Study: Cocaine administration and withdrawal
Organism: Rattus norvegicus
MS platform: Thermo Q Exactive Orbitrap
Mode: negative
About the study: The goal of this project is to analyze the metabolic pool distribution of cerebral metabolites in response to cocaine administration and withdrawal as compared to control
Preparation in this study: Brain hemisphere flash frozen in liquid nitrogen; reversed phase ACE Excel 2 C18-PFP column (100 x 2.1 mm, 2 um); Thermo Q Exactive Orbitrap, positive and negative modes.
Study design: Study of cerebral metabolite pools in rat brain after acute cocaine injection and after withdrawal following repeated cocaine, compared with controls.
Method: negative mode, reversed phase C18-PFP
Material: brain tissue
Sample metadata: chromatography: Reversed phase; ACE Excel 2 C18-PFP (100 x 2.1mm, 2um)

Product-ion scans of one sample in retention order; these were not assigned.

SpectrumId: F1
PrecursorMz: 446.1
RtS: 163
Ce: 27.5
367.3 / 18.3
366.1 / 100.0
364.2 / 13.2
334.2 / 6.4

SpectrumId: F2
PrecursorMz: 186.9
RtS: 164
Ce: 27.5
186.9 / 100.0
168.7 / 1.1
143.1 / 1.1
125.1 / 1.7
108.0 / 1.7
107.0 / 41.0
80.8 / 24.3
79.9 / 29.0

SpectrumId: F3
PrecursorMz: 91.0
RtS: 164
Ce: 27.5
90.9 / 100.0
89.0 / 3.6
70.9 / 6.8
59.0 / 6.3

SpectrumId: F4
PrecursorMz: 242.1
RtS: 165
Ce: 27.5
201.2 / 5.5
200.0 / 100.0
198.2 / 2.4
183.1 / 3.0

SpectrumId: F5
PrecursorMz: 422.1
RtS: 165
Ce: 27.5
406.2 / 10.6
405.1 / 100.0
378.1 / 2.5
287.1 / 2.5

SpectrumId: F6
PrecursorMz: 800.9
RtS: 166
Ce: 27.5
784.4 / 2.3
783.8 / 4.5
782.4 / 2.3
769.0 / 3.2
734.9 / 2.1
728.3 / 3.0
400.1 / 100.0
383.1 / 6.1
377.3 / 3.2

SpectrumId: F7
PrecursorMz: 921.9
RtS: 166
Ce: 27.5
913.1 / 8.3
904.7 / 29.8
904.0 / 40.5
900.2 / 17.2
892.1 / 10.2
891.2 / 100.0
882.0 / 9.5
823.3 / 6.5
812.7 / 6.8
811.8 / 7.1

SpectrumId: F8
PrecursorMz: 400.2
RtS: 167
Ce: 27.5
383.0 / 78.2
207.0 / 44.2
192.1 / 100.0
190.0 / 20.3
146.1 / 2.3

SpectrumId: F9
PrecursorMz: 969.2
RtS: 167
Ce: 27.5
955.1 / 36.4
954.1 / 100.0
858.1 / 28.9
825.7 / 19.1
774.4 / 11.8
679.4 / 15.1
661.4 / 11.9
587.2 / 13.0
586.3 / 38.4
526.3 / 30.6

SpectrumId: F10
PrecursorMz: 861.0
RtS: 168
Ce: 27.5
843.6 / 6.3
841.3 / 4.1
829.8 / 3.6
816.1 / 4.8
750.9 / 44.6
741.8 / 14.1
604.8 / 7.7
545.2 / 100.0
502.9 / 8.3
340.9 / 9.8

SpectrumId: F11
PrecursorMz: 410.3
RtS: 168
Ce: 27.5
393.2 / 16.3
392.2 / 92.9
366.3 / 7.4
348.2 / 4.1
282.3 / 16.5
281.1 / 100.0
264.1 / 4.6
263.1 / 43.8
219.2 / 12.6
128.1 / 31.2

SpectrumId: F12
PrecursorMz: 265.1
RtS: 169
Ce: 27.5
250.1 / 12.8
237.0 / 52.4
231.1 / 12.3
223.1 / 65.7
206.0 / 12.5
194.0 / 31.6
193.0 / 100.0
179.1 / 14.0
178.1 / 14.6
160.0 / 21.1

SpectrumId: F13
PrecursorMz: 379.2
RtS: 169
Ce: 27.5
361.0 / 2.2
335.2 / 4.0
334.1 / 2.1
218.2 / 5.4
217.1 / 100.0

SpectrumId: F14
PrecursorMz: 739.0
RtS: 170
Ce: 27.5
730.5 / 7.8
729.8 / 38.7
722.0 / 12.5
721.1 / 89.8
717.1 / 14.6
710.3 / 10.1
708.9 / 16.7
708.1 / 100.0
699.2 / 24.6
646.2 / 11.9

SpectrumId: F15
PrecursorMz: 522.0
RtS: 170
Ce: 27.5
504.2 / 2.1
503.2 / 2.4
342.0 / 100.0
324.0 / 5.0
282.1 / 3.9
220.0 / 9.2

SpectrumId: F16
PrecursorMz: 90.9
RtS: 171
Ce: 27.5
90.9 / 100.0
89.0 / 2.7
70.9 / 8.8
58.9 / 4.7

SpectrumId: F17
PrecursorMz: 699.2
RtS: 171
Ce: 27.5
681.0 / 4.8
679.9 / 5.7
443.0 / 23.5
442.0 / 7.6
383.2 / 100.0
340.9 / 95.9
280.9 / 14.9
262.9 / 4.4
255.0 / 8.2
221.1 / 7.3

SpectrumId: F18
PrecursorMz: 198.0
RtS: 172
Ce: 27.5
181.1 / 100.0

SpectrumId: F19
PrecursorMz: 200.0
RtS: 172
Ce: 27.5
182.9 / 100.0
182.1 / 29.5
71.9 / 2.3

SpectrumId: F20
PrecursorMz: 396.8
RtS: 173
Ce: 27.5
198.2 / 100.0
181.1 / 2.6

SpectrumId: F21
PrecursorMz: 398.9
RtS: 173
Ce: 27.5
199.9 / 26.2
199.0 / 72.8
198.0 / 100.0

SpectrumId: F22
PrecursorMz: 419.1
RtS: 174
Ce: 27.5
401.1 / 10.8
377.2 / 4.1
376.0 / 5.5
285.2 / 3.4
199.1 / 7.5
198.0 / 100.0
181.0 / 15.2

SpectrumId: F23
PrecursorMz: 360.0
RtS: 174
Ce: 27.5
342.1 / 3.9
312.0 / 50.2
300.1 / 6.0
269.9 / 100.0
240.0 / 2.8
198.0 / 23.2

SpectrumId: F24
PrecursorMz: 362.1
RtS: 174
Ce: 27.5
344.0 / 4.3
314.0 / 59.5
312.9 / 38.2
302.1 / 6.1
272.0 / 100.0
271.1 / 56.2
270.1 / 17.4
200.0 / 25.3
199.0 / 6.7
198.1 / 6.6

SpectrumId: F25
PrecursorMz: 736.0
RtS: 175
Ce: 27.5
536.9 / 93.7
535.3 / 6.4
518.1 / 4.7
283.0 / 6.1
281.0 / 23.1
280.3 / 6.9
257.3 / 2.5
255.1 / 100.0
241.1 / 6.1
221.1 / 10.1

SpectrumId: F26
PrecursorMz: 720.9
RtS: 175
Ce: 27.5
360.1 / 100.0
312.1 / 10.0
294.0 / 2.8
269.9 / 22.3

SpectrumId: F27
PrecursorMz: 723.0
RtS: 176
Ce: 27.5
362.0 / 3.1
361.0 / 35.7
360.1 / 100.0
313.0 / 2.6
312.0 / 8.2
271.0 / 6.6
269.9 / 21.0

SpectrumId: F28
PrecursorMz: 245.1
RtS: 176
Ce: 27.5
201.1 / 100.0

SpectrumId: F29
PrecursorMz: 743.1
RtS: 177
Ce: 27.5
654.1 / 4.4
653.0 / 100.0
581.1 / 58.3
563.1 / 14.5
491.0 / 8.3
419.1 / 3.7
360.0 / 6.8
312.1 / 4.6
292.1 / 6.8
270.0 / 5.6

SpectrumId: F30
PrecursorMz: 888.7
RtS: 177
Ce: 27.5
879.4 / 8.1
871.5 / 26.4
870.7 / 100.0
861.9 / 2.4
786.9 / 12.0
786.1 / 56.5
777.1 / 17.0
745.7 / 4.4
738.1 / 6.3
737.2 / 47.1

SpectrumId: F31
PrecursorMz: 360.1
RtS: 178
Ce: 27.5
341.9 / 6.3
324.1 / 6.7
312.0 / 35.4
300.0 / 4.7
282.0 / 2.1
270.0 / 100.0
198.0 / 19.6

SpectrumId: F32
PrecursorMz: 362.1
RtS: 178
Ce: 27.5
344.0 / 9.6
326.1 / 8.7
314.1 / 44.2
313.1 / 23.7
302.1 / 5.8
272.0 / 100.0
271.1 / 61.2
270.0 / 14.7
200.1 / 27.4
199.0 / 6.2

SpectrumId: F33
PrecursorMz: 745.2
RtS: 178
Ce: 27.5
655.1 / 100.0
654.1 / 45.4
653.2 / 7.2
634.3 / 9.2
633.4 / 20.9
611.6 / 6.9
583.1 / 30.3
582.2 / 18.0
565.1 / 11.4
486.0 / 8.9

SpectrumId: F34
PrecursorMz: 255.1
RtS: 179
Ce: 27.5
255.1 / 9.9
241.1 / 15.2
240.0 / 100.0
213.0 / 4.0
212.1 / 29.8
211.1 / 3.5

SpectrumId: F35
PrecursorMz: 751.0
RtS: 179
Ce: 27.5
631.1 / 2.1
375.1 / 100.0
255.1 / 34.5

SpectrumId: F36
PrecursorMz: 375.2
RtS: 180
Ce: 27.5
256.1 / 2.2
255.1 / 100.0
241.1 / 3.6

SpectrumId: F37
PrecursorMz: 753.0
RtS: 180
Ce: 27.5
632.2 / 2.2
377.2 / 2.0
376.2 / 100.0
375.1 / 99.4
256.1 / 25.0
255.1 / 40.7
241.1 / 5.1

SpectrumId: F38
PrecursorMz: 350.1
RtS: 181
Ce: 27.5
332.1 / 2.5
306.1 / 100.0

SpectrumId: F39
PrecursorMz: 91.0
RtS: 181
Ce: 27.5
91.0 / 100.0
89.0 / 3.8
71.0 / 6.4
59.0 / 4.9

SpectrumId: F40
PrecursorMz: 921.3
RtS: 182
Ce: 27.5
912.0 / 20.3
903.7 / 25.9
902.9 / 11.9
899.1 / 16.4
897.1 / 17.7
891.1 / 33.5
890.1 / 100.0
810.6 / 20.0
809.7 / 96.1
787.7 / 14.7

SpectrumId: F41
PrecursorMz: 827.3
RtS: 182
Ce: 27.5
818.1 / 100.0
815.3 / 9.8
814.6 / 24.2
810.2 / 49.4
809.4 / 48.8
805.3 / 9.0
796.9 / 30.2
796.2 / 68.2
716.9 / 18.7
716.3 / 17.7

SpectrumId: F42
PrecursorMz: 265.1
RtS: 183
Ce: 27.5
237.1 / 2.6
223.0 / 4.3
205.9 / 11.9
195.0 / 9.6
194.0 / 100.0
152.1 / 3.9

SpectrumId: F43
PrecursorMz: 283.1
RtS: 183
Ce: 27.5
268.0 / 2.4
266.1 / 18.6
265.0 / 100.0
256.2 / 3.2
255.2 / 20.9
254.5 / 2.0
241.0 / 6.7
240.1 / 6.1

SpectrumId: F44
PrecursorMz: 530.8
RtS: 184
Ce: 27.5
265.1 / 100.0

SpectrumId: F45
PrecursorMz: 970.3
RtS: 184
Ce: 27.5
953.1 / 48.3
952.5 / 100.0
951.9 / 76.3
786.6 / 34.4
785.9 / 32.7
777.2 / 17.4
746.0 / 13.5
737.9 / 7.6
737.1 / 37.3
349.2 / 7.8

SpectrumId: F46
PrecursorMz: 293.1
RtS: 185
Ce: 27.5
250.0 / 8.8
249.1 / 100.0

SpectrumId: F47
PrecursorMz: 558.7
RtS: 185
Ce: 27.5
548.0 / 3.2
541.3 / 4.4
540.3 / 3.0
539.6 / 7.5
428.4 / 5.7
293.0 / 100.0
249.2 / 2.9

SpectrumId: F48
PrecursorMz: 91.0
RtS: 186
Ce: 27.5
91.0 / 100.0
89.0 / 4.2
70.9 / 8.0
58.9 / 6.3

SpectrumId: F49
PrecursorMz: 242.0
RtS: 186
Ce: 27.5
224.9 / 100.0

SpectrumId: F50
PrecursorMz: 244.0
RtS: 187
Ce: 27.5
227.0 / 100.0
225.9 / 7.2

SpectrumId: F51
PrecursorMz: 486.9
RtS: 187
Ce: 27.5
243.9 / 48.1
243.2 / 8.4
242.0 / 100.0
227.0 / 3.1
225.0 / 3.8

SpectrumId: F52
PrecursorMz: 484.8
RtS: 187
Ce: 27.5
242.0 / 100.0
224.9 / 4.4

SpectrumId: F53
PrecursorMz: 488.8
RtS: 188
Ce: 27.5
245.0 / 21.4
244.0 / 100.0
243.0 / 23.0
242.0 / 23.5
226.9 / 5.5

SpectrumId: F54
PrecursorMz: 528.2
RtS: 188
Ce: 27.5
510.9 / 3.8
509.9 / 6.7
508.9 / 12.9
367.2 / 16.0
366.1 / 100.0
358.2 / 3.8
335.2 / 5.0
334.1 / 30.3
300.2 / 11.2
244.2 / 4.0

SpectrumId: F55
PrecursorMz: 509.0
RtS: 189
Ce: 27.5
491.1 / 2.9
490.1 / 3.7
265.0 / 7.2
245.0 / 7.2
243.9 / 73.9
242.9 / 17.3
242.0 / 100.0
227.0 / 14.5
225.9 / 3.8
225.0 / 18.0

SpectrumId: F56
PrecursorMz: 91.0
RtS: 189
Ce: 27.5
90.9 / 100.0
89.0 / 3.5
70.9 / 5.0
58.9 / 4.6

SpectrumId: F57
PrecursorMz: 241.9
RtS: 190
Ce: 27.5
225.9 / 7.2
224.9 / 100.0
197.1 / 2.5

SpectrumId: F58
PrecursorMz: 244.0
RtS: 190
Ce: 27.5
228.0 / 10.4
226.9 / 100.0
226.0 / 14.7
200.1 / 3.5
199.1 / 4.2

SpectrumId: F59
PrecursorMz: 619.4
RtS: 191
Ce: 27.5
601.1 / 18.8
576.5 / 22.4
575.5 / 100.0
573.5 / 6.9
410.4 / 4.6
409.4 / 16.3
365.3 / 4.2
226.1 / 37.9
211.2 / 23.6
208.0 / 14.8

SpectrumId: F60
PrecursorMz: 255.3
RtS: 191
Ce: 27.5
255.3 / 33.5
239.3 / 12.1
237.9 / 14.8
237.0 / 52.2
235.9 / 13.9
227.2 / 10.3
222.7 / 10.3
212.1 / 18.3
210.9 / 100.0
209.0 / 8.0

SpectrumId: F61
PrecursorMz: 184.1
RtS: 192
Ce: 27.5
167.1 / 12.0
166.3 / 21.9
165.0 / 44.9
155.1 / 10.4
141.1 / 28.3
140.0 / 16.7
138.9 / 100.0
125.1 / 16.8
109.0 / 27.1
89.0 / 26.1

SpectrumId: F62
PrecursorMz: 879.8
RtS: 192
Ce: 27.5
870.6 / 46.0
862.7 / 29.6
861.7 / 43.2
821.0 / 17.6
806.5 / 7.8
798.7 / 12.9
797.7 / 21.4
789.1 / 17.5
773.1 / 19.4
772.1 / 100.0

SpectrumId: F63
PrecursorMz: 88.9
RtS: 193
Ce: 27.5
89.0 / 100.0
88.2 / 9.4

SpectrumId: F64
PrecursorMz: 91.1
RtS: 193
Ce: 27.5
90.9 / 100.0
89.0 / 3.6
71.0 / 6.9
59.0 / 5.3

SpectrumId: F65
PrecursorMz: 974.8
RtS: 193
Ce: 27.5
965.1 / 10.9
957.5 / 11.7
956.7 / 21.0
955.8 / 9.9
953.6 / 32.3
952.7 / 100.0
944.5 / 20.5
943.6 / 78.3
937.6 / 10.5
930.7 / 19.1

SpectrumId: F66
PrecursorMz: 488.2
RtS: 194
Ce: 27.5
470.2 / 2.9
409.3 / 27.1
408.2 / 100.0
406.2 / 14.3
377.2 / 3.2
376.1 / 9.9
265.0 / 2.5

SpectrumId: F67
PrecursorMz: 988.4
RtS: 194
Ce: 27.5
972.5 / 13.2
964.9 / 11.5
943.7 / 15.5
938.5 / 8.1
877.6 / 61.4
876.9 / 100.0
876.2 / 21.2
855.1 / 14.9
766.4 / 21.0
765.6 / 20.0

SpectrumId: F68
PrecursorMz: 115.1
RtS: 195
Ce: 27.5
115.0 / 100.0
71.0 / 2.9

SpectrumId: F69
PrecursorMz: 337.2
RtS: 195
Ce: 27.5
294.1 / 14.6
293.1 / 100.0

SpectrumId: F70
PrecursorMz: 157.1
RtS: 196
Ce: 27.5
157.1 / 100.0
138.9 / 7.1
128.0 / 1.5
127.0 / 1.1
126.0 / 1.5
114.1 / 0.9
113.1 / 8.0
112.4 / 2.1
95.0 / 1.3
71.1 / 1.3

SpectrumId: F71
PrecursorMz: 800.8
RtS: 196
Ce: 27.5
778.7 / 2.3
690.0 / 100.0
668.0 / 3.3

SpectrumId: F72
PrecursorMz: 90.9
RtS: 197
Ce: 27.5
91.0 / 100.0
89.0 / 4.3
74.9 / 0.8
71.0 / 6.1
59.0 / 4.5

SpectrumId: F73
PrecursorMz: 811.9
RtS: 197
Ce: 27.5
788.7 / 5.1
702.0 / 4.6
701.1 / 100.0
679.1 / 12.1

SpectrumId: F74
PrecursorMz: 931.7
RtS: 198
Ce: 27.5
922.8 / 27.1
914.6 / 21.3
913.7 / 95.3
909.6 / 36.6
908.4 / 18.8
901.2 / 100.0
900.4 / 89.6
891.7 / 22.2
850.1 / 27.0
739.4 / 78.7

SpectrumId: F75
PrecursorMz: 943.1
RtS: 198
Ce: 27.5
934.0 / 21.8
926.2 / 20.2
925.2 / 100.0
924.2 / 25.5
861.5 / 19.7
750.6 / 23.7
638.2 / 22.5
637.3 / 61.3
619.2 / 25.1
539.3 / 56.3

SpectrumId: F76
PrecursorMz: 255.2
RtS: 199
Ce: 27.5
255.3 / 7.1
236.9 / 15.6
227.0 / 8.8
212.1 / 14.8
211.2 / 100.0
210.0 / 13.7
180.1 / 14.5
130.9 / 9.1
87.0 / 6.1
73.9 / 12.2

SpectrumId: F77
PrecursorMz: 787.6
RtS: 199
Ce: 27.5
775.9 / 46.1
775.2 / 80.8
769.6 / 30.7
768.2 / 8.8
766.0 / 4.4
764.9 / 4.6
756.0 / 6.1
744.2 / 6.9
743.1 / 100.0
736.8 / 5.9

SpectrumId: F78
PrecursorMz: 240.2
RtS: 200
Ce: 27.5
223.0 / 16.8
221.1 / 4.0
199.1 / 5.0
198.1 / 100.0
197.1 / 3.2
196.0 / 7.2
195.1 / 3.0
182.0 / 2.8
181.0 / 32.9

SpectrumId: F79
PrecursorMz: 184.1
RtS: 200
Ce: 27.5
167.1 / 11.7
165.0 / 69.9
141.0 / 45.9
140.0 / 19.8
139.0 / 100.0
124.9 / 11.3
120.9 / 8.8
109.0 / 30.0
101.1 / 15.8
89.0 / 51.0

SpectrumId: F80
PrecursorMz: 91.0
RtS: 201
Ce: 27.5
90.9 / 100.0
89.0 / 4.8
71.0 / 7.2
59.0 / 6.6

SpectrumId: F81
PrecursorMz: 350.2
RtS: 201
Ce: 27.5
331.1 / 3.2
264.1 / 2.7
263.1 / 100.0
245.1 / 23.3
211.1 / 12.6

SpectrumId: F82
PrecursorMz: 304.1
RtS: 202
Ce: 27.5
285.1 / 2.2
261.2 / 3.2
260.1 / 100.0
226.1 / 3.7
184.0 / 3.2
99.0 / 4.6

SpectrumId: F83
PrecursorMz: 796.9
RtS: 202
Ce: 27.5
785.6 / 13.4
784.8 / 100.0
782.2 / 3.3
779.6 / 16.6
778.8 / 12.0
776.0 / 2.9
753.1 / 46.9
752.4 / 66.5
746.4 / 3.9
677.5 / 4.2

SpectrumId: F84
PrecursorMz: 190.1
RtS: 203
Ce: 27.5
190.1 / 31.8
175.1 / 16.9
171.1 / 3.7
162.9 / 2.3
148.0 / 11.2
147.0 / 100.0
146.0 / 3.5
145.1 / 2.2

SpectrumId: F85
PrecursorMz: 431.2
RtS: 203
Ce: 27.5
412.3 / 15.5
355.3 / 15.5
351.1 / 68.2
350.3 / 25.8
349.1 / 100.0
320.2 / 13.3
319.2 / 59.3
305.2 / 37.3
275.2 / 13.7
273.1 / 19.0

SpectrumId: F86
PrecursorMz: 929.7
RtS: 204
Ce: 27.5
912.7 / 56.3
911.7 / 100.0
903.8 / 9.0
903.0 / 19.9
899.4 / 9.2
864.0 / 12.9
863.2 / 46.1
841.1 / 18.1
832.2 / 10.8
818.9 / 7.5

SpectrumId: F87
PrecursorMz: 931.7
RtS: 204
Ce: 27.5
921.1 / 19.0
915.0 / 10.0
914.2 / 36.3
913.2 / 11.1
912.2 / 22.6
850.5 / 17.0
841.1 / 10.4
821.5 / 18.4
820.7 / 100.0
739.6 / 29.2

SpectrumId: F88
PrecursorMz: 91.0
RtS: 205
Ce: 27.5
91.0 / 100.0
88.9 / 2.7
71.0 / 6.3
58.9 / 5.5

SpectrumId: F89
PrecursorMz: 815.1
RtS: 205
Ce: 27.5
806.4 / 23.9
799.1 / 19.0
798.1 / 100.0
797.3 / 20.9
784.5 / 12.3
757.9 / 17.2
708.2 / 12.5
707.5 / 15.3
698.9 / 23.2
698.2 / 13.1

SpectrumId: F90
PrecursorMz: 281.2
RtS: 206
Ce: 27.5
263.1 / 100.0
219.2 / 3.8

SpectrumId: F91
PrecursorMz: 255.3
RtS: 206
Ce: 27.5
255.1 / 3.7
238.1 / 11.9
237.1 / 100.0
228.3 / 2.2
211.2 / 7.5
210.2 / 2.3
194.3 / 9.9
193.1 / 63.1

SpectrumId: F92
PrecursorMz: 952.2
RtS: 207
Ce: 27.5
938.0 / 10.3
937.1 / 95.1
934.2 / 12.2
928.9 / 16.8
928.2 / 100.0
923.1 / 24.8
922.2 / 95.0
919.1 / 10.2
913.2 / 28.8
906.9 / 12.9

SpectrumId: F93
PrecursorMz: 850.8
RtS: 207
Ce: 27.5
740.5 / 8.5
739.7 / 100.0

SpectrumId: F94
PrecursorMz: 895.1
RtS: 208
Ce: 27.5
880.1 / 100.0
877.1 / 12.1
872.0 / 6.2
871.1 / 84.1
865.2 / 92.6
862.2 / 7.4
856.1 / 24.2
850.2 / 21.8
783.7 / 24.9
782.9 / 21.8

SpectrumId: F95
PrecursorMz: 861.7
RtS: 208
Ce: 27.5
751.5 / 10.3
750.6 / 100.0
729.5 / 4.1
728.7 / 13.4

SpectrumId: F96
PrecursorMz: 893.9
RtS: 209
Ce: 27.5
879.9 / 2.6
870.9 / 4.5
783.6 / 68.8
782.9 / 100.0
761.2 / 2.9

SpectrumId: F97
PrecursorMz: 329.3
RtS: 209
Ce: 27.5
312.3 / 6.2
311.2 / 32.0
285.2 / 5.3
272.1 / 17.5
271.1 / 100.0
267.3 / 3.5
254.1 / 4.5
253.1 / 4.6
116.0 / 2.9

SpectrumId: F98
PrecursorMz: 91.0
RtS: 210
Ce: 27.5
91.0 / 100.0
89.0 / 2.3
71.0 / 6.9
59.0 / 6.3

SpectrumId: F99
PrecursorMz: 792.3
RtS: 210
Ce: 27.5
781.0 / 10.3
780.2 / 100.0
774.2 / 27.3
767.4 / 3.2
748.3 / 25.8
747.5 / 31.4
742.3 / 3.1
705.1 / 3.8
700.7 / 3.9
699.3 / 3.7

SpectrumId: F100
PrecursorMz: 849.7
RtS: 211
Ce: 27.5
828.3 / 10.2
827.2 / 13.5
816.5 / 69.5
815.9 / 100.0
811.6 / 20.9
795.0 / 10.5
794.1 / 30.0
789.9 / 13.0
760.7 / 21.1
739.4 / 65.0
